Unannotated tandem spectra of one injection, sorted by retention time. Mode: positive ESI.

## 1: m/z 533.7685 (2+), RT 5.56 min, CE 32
strong (>30%): 84.0808 524.7645 533.7689
medium (5-30%): 84.0446 110.0714 129.1024 130.0862 147.1123 460.2801 525.2651

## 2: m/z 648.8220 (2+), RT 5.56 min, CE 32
strong (>30%): 101.0711 110.0714 129.1022 147.0765 185.1649 213.1595 752.8660 753.1182 753.3705
medium (5-30%): 130.0501

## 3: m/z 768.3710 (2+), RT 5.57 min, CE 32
strong (>30%): 110.0714 768.3750
medium (5-30%): 164.1183 209.1399 237.1346 590.3420 704.3293 759.3693 842.4286 1299.6116

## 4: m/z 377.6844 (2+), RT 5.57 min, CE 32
strong (>30%): 129.1026 136.0760 165.0544 182.0815
medium (5-30%): 84.0444 84.0807 86.0965 269.1150 468.2437 555.2698

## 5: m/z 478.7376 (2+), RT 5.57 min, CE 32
strong (>30%): 72.0808 88.0393 186.1239 187.1068 435.2213
medium (5-30%): 110.0712 168.1132 478.7428 532.2661 643.3074

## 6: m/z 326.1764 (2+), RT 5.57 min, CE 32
strong (>30%): 70.0654 84.0445 110.0714 187.1078
medium (5-30%): 56.0501 251.1492 320.1724 326.1761 338.1848 524.2851

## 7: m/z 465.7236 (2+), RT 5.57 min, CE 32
strong (>30%): 110.0714
medium (5-30%): 72.0811 84.0444 84.0809 86.0965 129.1018 209.1389 237.1365 334.1509 352.1586

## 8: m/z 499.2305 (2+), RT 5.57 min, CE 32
strong (>30%): 72.0806 84.0445 84.0809 86.0962 129.1028 186.1241 214.1204 434.2224 974.4852
medium (5-30%): 110.0716

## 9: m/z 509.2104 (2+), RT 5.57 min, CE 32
strong (>30%): 72.0809 84.0441 86.0963 110.0713 129.1019 186.1250 444.7130 491.2008 500.2227 677.3570

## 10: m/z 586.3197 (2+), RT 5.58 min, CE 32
strong (>30%): 129.1023 586.3196
medium (5-30%): 84.0443 84.0810 110.0710 147.0768 186.1231 234.1079 490.2623 709.6919

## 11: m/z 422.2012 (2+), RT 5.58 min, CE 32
strong (>30%): 70.0653 87.0551 110.0716 229.1549
medium (5-30%): 70.0288 88.0395 129.1036 173.1289 185.0556 614.3115

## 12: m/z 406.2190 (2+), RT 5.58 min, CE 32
strong (>30%): 86.0965 110.0713 201.1237
medium (5-30%): 72.0809 84.0810 129.1028 209.1406 352.1584 406.2140 583.3228

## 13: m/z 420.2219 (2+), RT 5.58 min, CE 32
strong (>30%): 84.0441 86.0962 110.0713
medium (5-30%): 72.0808 84.0805 101.0705 129.1024 130.0658 251.1462 772.9162

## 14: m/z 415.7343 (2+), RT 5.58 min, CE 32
strong (>30%): 72.0808 84.0444 86.0965 129.1023 147.1127 261.1557 360.2239 459.2939
medium (5-30%): 102.0551 354.1658

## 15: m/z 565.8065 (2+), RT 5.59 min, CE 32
strong (>30%): 84.0808 129.1023 521.7980 543.8110 544.3115
medium (5-30%): 84.0444 130.0495 147.0765 186.1238 522.3004

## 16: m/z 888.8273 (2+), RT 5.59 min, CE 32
strong (>30%): 129.1025 170.0596 687.2042 715.1920 836.8014 879.8169 880.3171 880.7821
medium (5-30%): 138.0550 447.1192

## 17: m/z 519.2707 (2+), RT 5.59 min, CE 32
strong (>30%): 72.0809 84.0444 86.0965 110.0715 185.1649
medium (5-30%): 84.0809 101.0711 102.0549 129.1023 592.0422

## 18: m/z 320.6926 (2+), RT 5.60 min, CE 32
strong (>30%): 116.0712 290.1848 290.6867 298.6968
medium (5-30%): 70.0653 84.0806 86.0962 110.0967 189.1305 241.6585

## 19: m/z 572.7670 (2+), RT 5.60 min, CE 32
strong (>30%): 84.0445 84.0808 86.0965 110.0718 129.1025 147.1129 185.1647 213.1601 261.1563 360.2270

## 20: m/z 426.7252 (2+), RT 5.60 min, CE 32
strong (>30%): 86.0964 417.7191 426.7247
medium (5-30%): 72.0809 84.0447 84.0807 110.0714 129.1021 259.0921 418.2148

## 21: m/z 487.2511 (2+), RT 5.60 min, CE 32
strong (>30%): 72.0809 186.1236 760.3890
medium (5-30%): 127.0870 141.1025 169.0984 214.1175 532.2709 661.3044 761.3782

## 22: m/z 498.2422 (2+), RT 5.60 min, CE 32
strong (>30%): 72.0809 84.0445 86.0965 102.0551 110.0715 129.1024 185.1650
medium (5-30%): 84.0809 101.0711 130.0501

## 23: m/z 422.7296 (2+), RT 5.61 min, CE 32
strong (>30%): 72.0808 186.1237 631.3409
medium (5-30%): 88.0393 127.0867 141.1022 169.0973 214.1184 403.2297 532.2727

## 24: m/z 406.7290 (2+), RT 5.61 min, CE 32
strong (>30%): 72.0809 86.0965 110.0713 201.1234
medium (5-30%): 84.0811 129.1023 147.1117 261.1550 360.2245 583.3145

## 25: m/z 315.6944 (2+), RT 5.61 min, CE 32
strong (>30%): 84.0809 86.0963 129.1022 196.1456 197.1283 240.1321 301.0614 306.6890
medium (5-30%): 72.0805 84.0443

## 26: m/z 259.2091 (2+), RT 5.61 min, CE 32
strong (>30%): 85.0287 112.1120 250.6960 259.2094
medium (5-30%): 58.0654 84.0809 86.0318 200.1001 251.1975 389.2773

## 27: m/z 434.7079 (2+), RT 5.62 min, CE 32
strong (>30%): 86.0965 110.0714 201.1234 536.7439
medium (5-30%): 88.0395 156.1020 369.7011 421.7160 425.7057 537.2440

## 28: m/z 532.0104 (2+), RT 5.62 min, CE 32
strong (>30%): 110.0714 183.1131 201.1234 287.1350 403.2299
medium (5-30%): 129.1023 175.1192 274.1874 385.2180 514.2615

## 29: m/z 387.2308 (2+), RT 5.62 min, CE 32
strong (>30%): 84.0809 110.0713 129.1016 378.2196 387.2323
medium (5-30%): 86.0965 130.0863 337.6711 378.7283 462.2903

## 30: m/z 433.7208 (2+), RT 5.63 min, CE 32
strong (>30%): 110.0713 201.1234 433.7206 536.7440
medium (5-30%): 86.0964 156.1019 253.0927 421.7162 479.2305 527.7361

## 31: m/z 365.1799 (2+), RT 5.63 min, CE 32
strong (>30%): 70.0653 501.2055
medium (5-30%): 72.0808 86.0966 88.0393 112.0871 229.1548 387.1600 473.2063 484.1734

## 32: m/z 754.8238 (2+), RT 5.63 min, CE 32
strong (>30%): 754.8265
medium (5-30%): 110.0714 129.1024 163.0713 256.1449 661.2725 673.7935
weak (<5%): 633.2784 848.3703 1032.4177

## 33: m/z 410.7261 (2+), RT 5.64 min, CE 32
strong (>30%): 410.7264
medium (5-30%): 84.0445 84.0809 102.0551 110.0715 129.1023 130.0499 195.0860 315.1973 401.7222

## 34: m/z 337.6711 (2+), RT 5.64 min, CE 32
strong (>30%): 86.0965 133.0608 259.0931
medium (5-30%): 72.0808 87.0554 88.0392 187.0715 231.0989 354.1689 372.1762

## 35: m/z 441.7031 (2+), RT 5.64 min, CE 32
strong (>30%): 110.0713 201.1236 347.1656 368.1773 377.1821 441.7026
medium (5-30%): 86.0965 347.6653 368.6718 377.6835

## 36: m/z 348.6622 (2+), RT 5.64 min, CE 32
strong (>30%): 72.0809 84.0444 84.0808 86.0965 129.1024 226.0795 342.5402
medium (5-30%): 102.0547 197.1290 204.1340

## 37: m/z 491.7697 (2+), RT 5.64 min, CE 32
strong (>30%): 72.0810 84.0811 86.0965 110.0712 129.1025 201.1233 491.7704
medium (5-30%): 70.0651 84.0443 319.1943

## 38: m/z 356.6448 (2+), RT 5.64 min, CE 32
strong (>30%): 70.0651 84.0443 84.0806 110.0709 303.1331 303.6269 339.1261 339.6223 348.1331 349.6627

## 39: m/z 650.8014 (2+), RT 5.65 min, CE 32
strong (>30%): 110.0714 201.1235 650.8004
medium (5-30%): 253.0930 421.7180 479.2310 536.7444 590.3409 593.2866 641.7947

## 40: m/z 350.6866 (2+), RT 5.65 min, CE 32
strong (>30%): 110.0713 213.0970 275.1275 332.6732 341.6788 350.6889
medium (5-30%): 258.0977 315.1949 333.1849 342.1853

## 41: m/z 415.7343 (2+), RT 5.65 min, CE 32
strong (>30%): 72.0812 84.0443 84.0806 86.0968 110.0721 129.1025 201.1261 239.4930 261.1578 360.2304

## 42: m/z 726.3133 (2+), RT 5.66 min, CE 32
strong (>30%): 726.3164
medium (5-30%): 110.0714 129.1023 187.0714 256.1448 661.2737 673.7906 1032.4207
weak (<5%): 633.2799 961.3812

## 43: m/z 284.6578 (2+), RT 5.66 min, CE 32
strong (>30%): 86.0965 156.0770 188.0684
medium (5-30%): 91.0544 110.0715 138.0523 259.0760 269.1630 455.2283 456.2276

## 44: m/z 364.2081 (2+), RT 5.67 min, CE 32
strong (>30%): 274.0403 342.2139 342.7164 442.2792
medium (5-30%): 70.0652 84.0806 116.0705 155.1176 225.1234 327.2110

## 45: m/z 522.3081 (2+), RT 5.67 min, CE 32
strong (>30%): 84.0445 84.0808 110.0710 129.1023 204.1349 513.3056 513.7989 514.2962 522.3082
medium (5-30%): 196.1443

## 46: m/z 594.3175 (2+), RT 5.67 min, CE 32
strong (>30%): 129.1023 203.1026 231.0977 243.1412 360.1399 616.3420
medium (5-30%): 147.0764 473.2242 517.2740 715.4101

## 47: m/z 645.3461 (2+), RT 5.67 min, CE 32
strong (>30%): 110.0714 129.1024 130.0500 147.0764 173.1289 185.1650
medium (5-30%): 101.0709 102.0553 468.7508 641.3122

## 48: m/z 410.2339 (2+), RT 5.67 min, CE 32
strong (>30%): 84.0444 84.0807 86.0962 102.0546 110.0713 129.1021 136.0761
medium (5-30%): 74.0601 195.0849 403.8823

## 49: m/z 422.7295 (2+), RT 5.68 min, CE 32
strong (>30%): 70.0653 72.0811 110.0706 120.0808 186.1241 631.3407
medium (5-30%): 84.0443 214.1181 231.1128 532.2594

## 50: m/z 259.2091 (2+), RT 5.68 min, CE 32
strong (>30%): 85.0285 86.0320 97.9915 112.1120 142.0177 160.0275 192.0328 250.6963 251.1978 277.0862

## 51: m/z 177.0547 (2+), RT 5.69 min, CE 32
strong (>30%): 84.9598 145.0286 177.0541
medium (5-30%): 91.0544 100.9579 102.9702 117.0333 130.9794 132.9952 149.0589

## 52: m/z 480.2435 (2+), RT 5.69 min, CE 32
strong (>30%): 72.0809 186.1239 214.1186 532.2729 746.3688
medium (5-30%): 88.0394 127.0868 141.1023 169.0973 647.3001

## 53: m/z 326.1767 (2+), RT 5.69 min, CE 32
strong (>30%): 70.0651 84.0445 110.0715 313.6559
medium (5-30%): 175.1181 183.1497 187.1080 278.1363 314.1583 418.2020

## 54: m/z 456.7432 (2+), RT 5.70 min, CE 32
strong (>30%): 86.0965 110.0715 201.1234 456.7440
medium (5-30%): 84.0810 129.1026 229.1185 248.1582 266.1622 684.3658

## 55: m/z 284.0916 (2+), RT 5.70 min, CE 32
strong (>30%): 68.9431 79.3707 91.0545 93.8247 110.0724 188.0696 259.0768 286.0113 302.0625
medium (5-30%): 100.0150

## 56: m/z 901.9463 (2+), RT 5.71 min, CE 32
strong (>30%): 126.0549 129.1023 138.0553 147.0766 156.0765 168.0658 410.2346
medium (5-30%): 186.0748 204.0857 876.2652

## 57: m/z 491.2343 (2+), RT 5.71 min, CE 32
strong (>30%): 491.2341
medium (5-30%): 72.0808 186.1240 426.7126 532.2725
weak (<5%): 86.0963 214.1182 427.2123 450.1969 482.7231

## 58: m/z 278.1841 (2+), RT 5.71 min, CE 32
strong (>30%): 242.6657 484.3224
medium (5-30%): 70.0652 86.0963 205.9871 237.1343 243.1677 254.1621 278.1833 387.2749

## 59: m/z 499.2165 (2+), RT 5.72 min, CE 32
strong (>30%): 110.0713 340.1593 361.1693 499.2163
medium (5-30%): 70.0653 84.0443 84.0807 86.0968 129.1025 434.6945

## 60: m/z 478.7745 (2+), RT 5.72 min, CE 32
strong (>30%): 84.0809 129.1023 478.7742
medium (5-30%): 102.0551 130.0865 147.1129 204.1342 240.1351 275.1717 374.2413

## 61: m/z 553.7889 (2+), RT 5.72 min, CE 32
strong (>30%): 84.0444 86.0965 101.0712 110.0714 129.1022 397.1842 488.2424 553.7865
medium (5-30%): 84.0812 488.7385

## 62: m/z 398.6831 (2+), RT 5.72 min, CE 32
strong (>30%): 70.0652 74.0603 84.0445 86.0963 110.0715 116.0704 130.0502 136.0879 147.0766 164.0818

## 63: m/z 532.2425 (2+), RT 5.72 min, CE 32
strong (>30%): 84.0446 84.0808 86.0965 110.0716 129.1023 185.1649 258.1448 633.3261 633.6552
medium (5-30%): 101.0710

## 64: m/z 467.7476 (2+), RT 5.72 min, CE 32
strong (>30%): 467.7472
medium (5-30%): 70.0653 84.0446 84.0804 86.0966 102.0550 110.0711 129.1020 201.1238 459.2319

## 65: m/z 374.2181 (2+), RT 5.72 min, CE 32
strong (>30%): 110.0714 374.2188
medium (5-30%): 72.0808 84.0811 148.0607 286.6967 300.6922 365.2100 365.7166 610.3652

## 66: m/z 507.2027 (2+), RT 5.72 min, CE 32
strong (>30%): 72.0808 84.0446 86.0964 110.0715 129.1019 186.1231
medium (5-30%): 84.0814 136.0752 201.1244 455.1960

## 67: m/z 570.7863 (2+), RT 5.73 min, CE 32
strong (>30%): 84.0445 84.0808 86.0964 101.0710 110.0714 129.1023 201.1236 535.9391 536.2684
medium (5-30%): 157.0972

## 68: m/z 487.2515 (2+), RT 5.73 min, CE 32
strong (>30%): 72.0805 84.0443 84.0807 86.0963 110.0712 129.1025 186.1241 201.1231 214.1186 760.3945

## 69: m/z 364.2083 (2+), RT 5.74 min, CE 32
strong (>30%): 342.2139 442.2770
medium (5-30%): 70.0655 84.0446 84.0811 116.0713 155.1175 225.1249 327.2101 342.7163

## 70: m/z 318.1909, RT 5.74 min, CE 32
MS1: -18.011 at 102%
strong (>30%): 85.0292 86.0976 110.0721 216.8151 218.8701 220.8873

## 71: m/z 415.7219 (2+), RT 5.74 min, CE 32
strong (>30%): 72.0810 186.1240 403.2311 617.3273
medium (5-30%): 141.1025 169.0972 214.1192 274.1875 283.1032 518.2595

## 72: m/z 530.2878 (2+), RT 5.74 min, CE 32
strong (>30%): 129.1024 140.0707 147.0766 203.1028 231.0977 243.1410 360.1403 488.2837
medium (5-30%): 86.0965 226.1190

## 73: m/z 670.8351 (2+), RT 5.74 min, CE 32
strong (>30%): 110.0714 670.8345
medium (5-30%): 129.1023 130.0499 147.0764 161.0925 189.0851 284.1604 468.7489 936.4902

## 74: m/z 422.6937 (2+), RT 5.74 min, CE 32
strong (>30%): 70.0653 229.1553
medium (5-30%): 70.0288 88.0395 185.0555 399.6891 501.2073 599.2192 614.3251 616.2286

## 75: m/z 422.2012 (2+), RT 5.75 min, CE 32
strong (>30%): 70.0653 229.1549
medium (5-30%): 70.0290 88.0393 185.0559 399.6908 501.2055 599.2053 614.3264 616.2309

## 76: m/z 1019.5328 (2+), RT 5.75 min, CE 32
strong (>30%): 1019.5178
medium (5-30%): 855.9165
weak (<5%): 187.1442 197.1288 215.1390 803.4063 856.4142 967.0002 1011.0110 1710.7916

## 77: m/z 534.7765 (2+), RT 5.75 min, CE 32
strong (>30%): 84.0809 525.7715 534.7779
medium (5-30%): 84.0446 86.0965 102.0551 110.0715 129.1025 462.2959 526.2709

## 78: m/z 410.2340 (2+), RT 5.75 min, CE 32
strong (>30%): 72.0811 84.0808 86.0968 110.0708 129.1025 136.0769 187.1087 366.1367 410.2369
medium (5-30%): 84.0448

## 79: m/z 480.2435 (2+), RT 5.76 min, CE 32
strong (>30%): 72.0808 84.0445 84.0808 86.0966 110.0715 129.1022 186.1241 489.2665 532.2658 746.3483

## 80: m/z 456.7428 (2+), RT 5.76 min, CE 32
strong (>30%): 72.0811 84.0445 84.0809 86.0962 110.0716 129.1028 201.1220
medium (5-30%): 70.0653 101.0704 130.0503

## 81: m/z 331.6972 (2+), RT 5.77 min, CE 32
strong (>30%): 313.6859 322.6920 331.6987
medium (5-30%): 70.0651 110.0713 156.0770 175.1179 312.1776 314.1858 323.1924

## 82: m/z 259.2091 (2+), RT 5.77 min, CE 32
strong (>30%): 85.0284 112.1121 127.0505 164.8997 183.9130 218.8679 250.6970 251.1988
medium (5-30%): 58.0655 244.9320

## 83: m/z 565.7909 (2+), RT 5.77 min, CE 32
strong (>30%): 84.0445 84.0810 110.0716 129.1024 130.0496 147.0767 171.1493 560.2974 749.3828 749.8699

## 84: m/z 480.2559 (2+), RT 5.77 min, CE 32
strong (>30%): 72.0809 84.0444 84.0808 86.0968 110.0715 129.1026 186.1244 489.2673
medium (5-30%): 102.0553 259.0914

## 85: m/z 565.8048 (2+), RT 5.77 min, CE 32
strong (>30%): 84.0445 84.0809 110.0714 129.1027 130.0499 147.0763 171.1492 560.2950 749.3859 749.8798

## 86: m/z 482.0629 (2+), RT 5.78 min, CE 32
strong (>30%): 84.0445 84.0811 86.0966 110.0717 120.0819 129.1024 136.0762
medium (5-30%): 88.0395 201.1251 247.1064

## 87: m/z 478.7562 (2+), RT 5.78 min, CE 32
strong (>30%): 72.0805 84.0442 84.0804 86.0967 110.0719 129.1016 201.1232 478.7631
medium (5-30%): 120.0809 460.2452

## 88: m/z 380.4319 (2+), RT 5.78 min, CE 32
strong (>30%): 103.0559 107.4748 110.0713

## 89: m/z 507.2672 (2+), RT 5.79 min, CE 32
strong (>30%): 86.0965 110.0715 201.1237 507.2692
medium (5-30%): 72.0809 84.0808 129.1025 229.1183 266.1632 344.1445

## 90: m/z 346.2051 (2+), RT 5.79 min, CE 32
strong (>30%): 84.0809 110.0717 346.2061
medium (5-30%): 129.1026 195.0867 328.1937 337.1999 341.1910 442.2730 460.2806

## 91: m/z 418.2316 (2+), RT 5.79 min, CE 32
strong (>30%): 82.0652 128.0707 145.0977 409.2263 418.2326 460.2793
medium (5-30%): 84.0445 100.0755 110.0720 391.7065

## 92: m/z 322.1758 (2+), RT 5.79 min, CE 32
strong (>30%): 110.0712 156.0774 275.1257 304.1659 313.1703
medium (5-30%): 185.0964 304.6690 313.6809 315.1944 322.1749

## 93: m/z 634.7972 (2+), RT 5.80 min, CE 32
strong (>30%): 102.0552 110.0716 129.1023 185.1648 241.0820 628.3186 628.6454
medium (5-30%): 133.0612 259.0930 609.3213

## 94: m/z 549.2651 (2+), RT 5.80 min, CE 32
strong (>30%): 84.0445 84.0809 86.0965 110.0715 129.1021 156.0772 187.1079 549.2656
medium (5-30%): 147.0765 185.1651

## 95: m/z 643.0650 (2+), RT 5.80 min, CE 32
strong (>30%): 102.0551 129.1024 133.0610 140.0705 241.0819 259.0926 471.1695 622.8404 637.3229 672.3741

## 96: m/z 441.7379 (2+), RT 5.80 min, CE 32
strong (>30%): 72.0810 110.0712 156.0776 335.1683
medium (5-30%): 84.0814 86.0973 129.1031 201.1253 477.7314 478.2289

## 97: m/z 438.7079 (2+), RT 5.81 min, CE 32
strong (>30%): 86.0966 110.0713
medium (5-30%): 72.0810 84.0444 84.0808 88.0394 129.1027 201.1249 209.1393 237.1337

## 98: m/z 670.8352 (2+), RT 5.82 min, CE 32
strong (>30%): 110.0715 129.1024 130.0501 147.0767 670.8278
medium (5-30%): 116.0708 161.0922 189.0871 260.1597 266.1239

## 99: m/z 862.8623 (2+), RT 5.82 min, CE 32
strong (>30%): 862.8557
medium (5-30%): 129.1025 633.2788 661.2710 763.3580 962.3677
weak (<5%): 217.0822 256.1455 847.3351 1033.4038

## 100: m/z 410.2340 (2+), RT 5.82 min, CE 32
strong (>30%): 84.0809 410.2346
medium (5-30%): 110.0714 129.1023 130.0863 136.0759 147.1132 195.0848 442.2723 460.2809

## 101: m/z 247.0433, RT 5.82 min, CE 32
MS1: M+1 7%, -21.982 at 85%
strong (>30%): 183.0452 247.0439
weak (<5%): 82.0028 85.0283 86.0315 125.0396 169.0290 183.0820 184.9115

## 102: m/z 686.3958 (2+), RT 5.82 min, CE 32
strong (>30%): 129.1025 686.3980
medium (5-30%): 110.0716 130.0504 147.0765 215.1394 240.1359 484.3137 565.3325 789.4049

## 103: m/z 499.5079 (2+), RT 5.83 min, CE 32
strong (>30%): 84.0445 86.0965 110.0714 129.0665 129.1021 136.0758 156.0769
medium (5-30%): 201.1232 240.0976 455.2589

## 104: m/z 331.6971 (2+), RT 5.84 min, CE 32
strong (>30%): 110.0719 175.1181 312.1778 313.6882 322.6906 323.1929 331.6963
medium (5-30%): 302.8072 313.1880 313.2715

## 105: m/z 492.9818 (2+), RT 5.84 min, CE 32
strong (>30%): 70.0651 84.0443 84.0807 86.0962 110.0710 129.1021 187.1452
medium (5-30%): 72.0810 120.0833 201.1233

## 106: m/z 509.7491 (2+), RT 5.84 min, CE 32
strong (>30%): 72.0809 84.0443 84.0810 86.0965 110.0713 129.1026
medium (5-30%): 101.0711 551.2392 551.7943 601.3306

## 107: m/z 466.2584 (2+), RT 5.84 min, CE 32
strong (>30%): 74.0601 129.1025 140.0706 203.1028 231.0978 261.1558 701.4203
medium (5-30%): 72.0809 243.1348 360.2243

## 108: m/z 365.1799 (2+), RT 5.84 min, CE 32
strong (>30%): 70.0653 501.2056
medium (5-30%): 70.0290 229.1550 291.1206 299.6339 342.1779 387.1618 473.2115 484.1788

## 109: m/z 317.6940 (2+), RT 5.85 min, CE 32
strong (>30%): 84.0808 110.0715 299.6844 308.6886 317.6940
medium (5-30%): 129.1024 156.0771 266.1619 284.1693 315.1940

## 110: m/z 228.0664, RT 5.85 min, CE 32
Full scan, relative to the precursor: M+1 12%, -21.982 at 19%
strong (>30%): 168.9253 183.9122 203.9388 228.0668
medium (5-30%): 85.0284 86.0316 185.9294 186.9366 201.9235 213.9229

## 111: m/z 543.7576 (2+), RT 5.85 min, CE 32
strong (>30%): 84.0445 84.0810 86.0966 101.0712 110.0715 129.1025 130.0502 147.0768 234.1085 535.2532

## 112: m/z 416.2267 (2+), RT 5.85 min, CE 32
strong (>30%): 72.0809 84.0442 84.0811 86.0965 129.1025 147.1113 262.1395 361.2073
medium (5-30%): 354.1662 460.2798

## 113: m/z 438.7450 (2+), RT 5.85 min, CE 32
strong (>30%): 84.0442 84.0808 86.0965 110.0713 129.1024 438.7469
medium (5-30%): 72.0805 88.0394 185.1665 551.8037

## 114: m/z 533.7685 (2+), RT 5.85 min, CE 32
strong (>30%): 84.0447 84.0808 86.0966 110.0719 129.1020 185.1658 524.7640 533.7667
medium (5-30%): 460.2821 633.9957

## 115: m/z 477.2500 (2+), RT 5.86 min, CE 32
strong (>30%): 477.2500
medium (5-30%): 74.0602 84.0445 84.0806 86.0970 110.0711 129.1023 130.0498 203.1032 231.0995

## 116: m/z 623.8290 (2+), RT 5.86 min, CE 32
strong (>30%): 86.0965 110.0716 750.3507
medium (5-30%): 129.1022 131.1183 147.0766 212.1020 242.1495 750.0174 750.6833

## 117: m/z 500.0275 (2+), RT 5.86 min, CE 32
strong (>30%): 72.0809 84.0445 86.0965 110.0715 129.1021 136.0759
medium (5-30%): 84.0808 129.0670 130.0495 185.1653

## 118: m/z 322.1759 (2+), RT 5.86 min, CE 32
strong (>30%): 110.0714 156.0770 275.1246 304.1653 313.1721
medium (5-30%): 293.1382 297.1859 304.6664 313.6707 315.1952

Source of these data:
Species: Homo sapiens
MS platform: Thermo Q Exactive HF-X Orbitrap
Clinical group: normal semen quality
Material: seminal plasma
Birth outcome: Live birth
This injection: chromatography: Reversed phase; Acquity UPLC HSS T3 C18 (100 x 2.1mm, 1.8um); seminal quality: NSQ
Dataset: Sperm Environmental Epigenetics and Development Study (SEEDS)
